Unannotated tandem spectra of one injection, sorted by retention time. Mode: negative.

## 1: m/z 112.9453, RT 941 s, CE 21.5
59.049 -> 2
68.994 -> 100

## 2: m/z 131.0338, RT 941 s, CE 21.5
70.891 -> 56
85.064 -> 26
87.044 -> 79
99.924 -> 38
113.925 -> 100
131.033 -> 48

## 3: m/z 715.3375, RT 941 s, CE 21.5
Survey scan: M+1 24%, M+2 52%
68.994 -> 13
112.984 -> 100
140.057 -> 3
279.234 -> 8
280.235 -> 6
465.978 -> 3

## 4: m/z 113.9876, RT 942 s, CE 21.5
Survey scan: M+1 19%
57.033 -> 3
59.049 -> 5
65.090 -> 2
68.994 -> 100
69.998 -> 85
85.110 -> 2
86.028 -> 2
95.110 -> 2
97.930 -> 10
113.988 -> 18

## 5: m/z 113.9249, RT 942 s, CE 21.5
59.049 -> 2
59.914 -> 2
59.994 -> 1
68.994 -> 100
69.998 -> 80
76.964 -> 2
97.930 -> 10
100.005 -> 2
108.949 -> 2
113.925 -> 77

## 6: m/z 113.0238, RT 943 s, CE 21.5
59.049 -> 1
68.994 -> 100

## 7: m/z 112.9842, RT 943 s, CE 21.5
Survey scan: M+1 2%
59.049 -> 1
68.994 -> 100
112.984 -> 10

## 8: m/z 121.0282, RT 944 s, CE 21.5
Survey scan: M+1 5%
51.944 -> 2
68.998 -> 48
69.002 -> 12
94.028 -> 7
95.013 -> 2
111.038 -> 2
121.028 -> 100

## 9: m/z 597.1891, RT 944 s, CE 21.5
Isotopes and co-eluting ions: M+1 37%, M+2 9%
50.952 -> 3
100.932 -> 18
100.938 -> 3
112.984 -> 14
115.919 -> 49
140.911 -> 2
158.975 -> 100
284.077 -> 3

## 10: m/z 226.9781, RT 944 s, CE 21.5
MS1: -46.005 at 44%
69.002 -> 73
69.006 -> 20
112.984 -> 100
150.082 -> 3
158.974 -> 4

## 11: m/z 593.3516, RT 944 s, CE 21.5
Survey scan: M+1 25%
100.932 -> 18
115.919 -> 39
158.974 -> 100
179.148 -> 3

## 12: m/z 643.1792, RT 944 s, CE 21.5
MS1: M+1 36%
70.009 -> 28
70.013 -> 18
77.111 -> 4
100.932 -> 21
105.979 -> 5
115.919 -> 52
158.974 -> 100
169.920 -> 5
300.751 -> 6

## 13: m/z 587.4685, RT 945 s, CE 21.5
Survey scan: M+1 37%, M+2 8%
65.276 -> 6
70.369 -> 2
543.478 -> 4
587.468 -> 100

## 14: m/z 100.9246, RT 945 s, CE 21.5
68.996 -> 45
100.925 -> 100

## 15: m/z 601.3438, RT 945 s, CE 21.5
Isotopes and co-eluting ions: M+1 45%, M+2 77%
116.053 -> 2
146.993 -> 2
162.011 -> 2
219.133 -> 2
228.285 -> 2
519.327 -> 3
537.332 -> 3
565.275 -> 4
565.367 -> 100
565.457 -> 3
576.142 -> 2

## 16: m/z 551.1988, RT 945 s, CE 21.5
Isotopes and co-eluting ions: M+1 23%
61.958 -> 2
68.994 -> 8
112.984 -> 100
113.068 -> 3

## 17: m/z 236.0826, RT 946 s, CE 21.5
90.931 -> 9
91.930 -> 29
103.919 -> 25
105.118 -> 8
133.977 -> 9
139.180 -> 9
174.008 -> 19
176.025 -> 83
178.040 -> 100
203.941 -> 14
236.083 -> 21

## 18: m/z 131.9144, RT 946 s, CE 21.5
69.933 -> 15
99.924 -> 6
100.932 -> 6
115.919 -> 100

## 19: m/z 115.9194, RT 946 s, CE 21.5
99.924 -> 11
115.919 -> 100

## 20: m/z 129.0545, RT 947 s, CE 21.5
81.092 -> 22
85.028 -> 100
99.924 -> 40
101.023 -> 29
129.054 -> 48

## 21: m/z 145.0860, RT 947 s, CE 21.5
83.049 -> 6
99.080 -> 3
99.924 -> 5
100.932 -> 48
101.059 -> 6
101.932 -> 3
115.919 -> 100
116.920 -> 12
116.927 -> 5
145.087 -> 5

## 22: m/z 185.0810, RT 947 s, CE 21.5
97.064 -> 10
123.080 -> 18
125.096 -> 18
140.899 -> 66
141.091 -> 100
141.904 -> 7
156.894 -> 89
185.081 -> 74

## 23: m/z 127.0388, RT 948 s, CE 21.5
73.100 -> 33
83.049 -> 100
127.039 -> 66

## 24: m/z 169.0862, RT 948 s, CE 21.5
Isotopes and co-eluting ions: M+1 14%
57.029 -> 3
71.049 -> 7
88.885 -> 3
97.065 -> 8
123.081 -> 3
125.060 -> 7
125.096 -> 100
141.090 -> 3
169.086 -> 43

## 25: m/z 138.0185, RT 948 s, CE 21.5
94.028 -> 3
108.020 -> 10
138.018 -> 100

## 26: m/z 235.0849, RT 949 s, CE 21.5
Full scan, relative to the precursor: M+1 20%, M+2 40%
90.932 -> 38
103.918 -> 19
106.927 -> 21
128.984 -> 39
145.016 -> 100
146.958 -> 59
173.011 -> 26
202.939 -> 24
210.958 -> 17

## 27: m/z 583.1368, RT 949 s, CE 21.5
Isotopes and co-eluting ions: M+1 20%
57.000 -> 26
94.022 -> 25
100.933 -> 24
115.919 -> 83
144.922 -> 100
207.253 -> 21
234.069 -> 23
247.113 -> 24
405.284 -> 26

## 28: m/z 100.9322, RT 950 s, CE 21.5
99.924 -> 35
100.902 -> 1
100.925 -> 36
100.932 -> 100
100.966 -> 1
101.023 -> 1

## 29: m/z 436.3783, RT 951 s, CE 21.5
68.914 -> 2
74.079 -> 2
112.984 -> 11
349.930 -> 2
370.451 -> 2
392.390 -> 5
436.378 -> 100

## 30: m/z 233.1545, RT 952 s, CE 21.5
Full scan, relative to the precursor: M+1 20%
83.049 -> 1
95.995 -> 1
107.905 -> 1
188.942 -> 3
233.154 -> 100

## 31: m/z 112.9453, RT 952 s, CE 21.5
59.049 -> 1
68.994 -> 100

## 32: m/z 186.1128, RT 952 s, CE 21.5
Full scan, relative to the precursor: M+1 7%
52.983 -> 3
125.096 -> 60
139.888 -> 4
141.904 -> 3
142.094 -> 3
142.897 -> 10
158.893 -> 13
186.113 -> 100

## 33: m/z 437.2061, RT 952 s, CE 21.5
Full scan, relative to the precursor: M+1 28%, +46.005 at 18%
51.905 -> 4
68.994 -> 10
108.070 -> 5
112.984 -> 100

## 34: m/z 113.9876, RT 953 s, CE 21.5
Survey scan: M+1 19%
59.049 -> 3
59.963 -> 2
68.994 -> 100
69.998 -> 86
70.912 -> 9
73.874 -> 1
77.034 -> 2
97.930 -> 9
113.987 -> 19

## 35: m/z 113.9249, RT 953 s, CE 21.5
57.033 -> 2
59.049 -> 4
68.994 -> 100
69.998 -> 89
97.930 -> 10
113.925 -> 89

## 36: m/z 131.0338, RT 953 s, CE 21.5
71.084 -> 30
85.064 -> 32
87.044 -> 69
90.090 -> 8
99.924 -> 29
113.925 -> 100
131.034 -> 17

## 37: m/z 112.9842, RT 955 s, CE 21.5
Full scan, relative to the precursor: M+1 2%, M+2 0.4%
59.049 -> 2
68.994 -> 100
112.984 -> 10

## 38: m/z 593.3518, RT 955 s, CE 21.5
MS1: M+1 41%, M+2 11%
65.937 -> 1
100.932 -> 14
115.919 -> 34
125.861 -> 1
126.014 -> 2
158.974 -> 100
216.937 -> 2
360.842 -> 2
498.233 -> 2

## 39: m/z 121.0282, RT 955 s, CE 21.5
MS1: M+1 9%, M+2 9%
55.955 -> 2
94.028 -> 5
121.028 -> 100

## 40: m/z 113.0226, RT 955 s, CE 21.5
59.049 -> 1
68.994 -> 100

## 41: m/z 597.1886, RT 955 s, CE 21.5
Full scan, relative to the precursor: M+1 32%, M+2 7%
65.923 -> 2
100.932 -> 17
112.984 -> 15
115.919 -> 50
138.875 -> 3
158.975 -> 100
236.209 -> 3
591.199 -> 3

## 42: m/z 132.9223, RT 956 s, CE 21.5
100.932 -> 7
115.919 -> 100
116.919 -> 4
132.922 -> 21

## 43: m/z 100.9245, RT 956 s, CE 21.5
83.929 -> 1
100.925 -> 100

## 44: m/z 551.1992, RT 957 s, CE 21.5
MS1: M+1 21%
68.994 -> 9
112.984 -> 100
116.927 -> 2
395.888 -> 2
412.035 -> 2
431.770 -> 3

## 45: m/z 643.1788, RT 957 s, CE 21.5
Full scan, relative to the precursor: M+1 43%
80.973 -> 3
100.932 -> 20
115.919 -> 45
158.974 -> 100
303.169 -> 4

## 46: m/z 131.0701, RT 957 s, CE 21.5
85.065 -> 18
87.044 -> 39
99.924 -> 41
113.024 -> 8
113.925 -> 100
131.070 -> 34

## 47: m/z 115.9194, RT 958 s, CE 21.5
99.924 -> 11
115.919 -> 100

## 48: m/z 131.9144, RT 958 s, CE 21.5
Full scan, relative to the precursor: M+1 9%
99.924 -> 7
100.932 -> 6
115.919 -> 100
116.927 -> 2
127.842 -> 1

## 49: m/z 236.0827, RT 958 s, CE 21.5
71.036 -> 36
87.924 -> 8
91.930 -> 20
103.919 -> 24
107.925 -> 8
135.992 -> 9
136.176 -> 8
145.929 -> 9
174.009 -> 25
176.024 -> 55
177.035 -> 7
178.040 -> 100
190.927 -> 9
203.940 -> 10
236.083 -> 19

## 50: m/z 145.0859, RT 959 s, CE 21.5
83.049 -> 4
99.080 -> 2
99.924 -> 5
100.932 -> 57
101.059 -> 5
101.932 -> 7
115.919 -> 100
116.919 -> 11
116.927 -> 5
132.922 -> 1
145.086 -> 3

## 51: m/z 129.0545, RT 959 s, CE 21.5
51.062 -> 17
71.020 -> 100
84.937 -> 30
84.984 -> 28
85.028 -> 77
99.924 -> 62
101.023 -> 19
129.054 -> 21

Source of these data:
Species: Solanum lycopersicum
Mass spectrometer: Thermo Q Exactive Plus Orbitrap
This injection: strain: Moneymaker; extract: isopropanol/chloroform/methanol lipid extraction; treatment: hypoxia (48 h waterlogging); method: C30 reversed phase, negative mode; material: roots; chromatography: Reversed phase; Thermo Accucore C30 (150 x 2.1mm,2.6um)
Data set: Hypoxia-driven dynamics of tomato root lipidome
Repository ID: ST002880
